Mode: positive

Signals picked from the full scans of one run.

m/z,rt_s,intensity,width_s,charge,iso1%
101.517,807,1.0e1,6,-,-
100.015,807,2.4e1,6,-,-
110.512,807,1.0e1,7,-,-
115.980,808,1.2e1,4,-,-
101.012,808,9.1e0,4,-,-
158.969,808,6.5e1,6,-,-
178.988,809,1.3e1,5,-,-
244.881,809,6.1e0,5,-,-
619.404,810,9.1e0,4,-,-
169.983,810,1.1e1,4,-,-
130.954,810,6.1e0,3,-,-
258.869,810,6.1e0,5,-,-
619.573,810,4.1e0,4,-,-
185.988,811,1.6e1,5,-,-
538.566,811,1.2e1,5,-,-
154.970,812,5.8e1,4,-,-
125.981,812,1.4e1,5,-,-
158.005,812,1.3e1,7,-,-
138.964,812,6.1e0,4,-,-
101.078,812,3.4e1,4,-,-
130.961,812,1.2e1,4,-,-
139.991,813,6.8e1,13,-,-
112.520,813,4.7e1,7,-,-
100.014,814,2.5e1,2,-,-
113.967,814,2.5e1,4,-,-
538.544,814,7.1e0,6,-,-
526.511,815,1.2e1,4,-,-
183.969,816,2.6e1,4,-,-
195.988,817,2.6e1,3,-,-
159.984,817,7.8e0,3,-,-
254.895,817,6.5e0,4,-,-
243.886,817,2.6e1,3,-,-
183.959,817,2.3e1,4,-,-
153.957,817,1.9e1,6,-,-
550.504,817,1.7e1,3,-,-
452.406,817,9.8e0,4,-,-
143.964,818,7.8e1,20,-,-
102.038,818,1.1e1,6,-,-
130.969,818,9.1e0,3,-,-
113.020,819,4.9e1,5,-,-
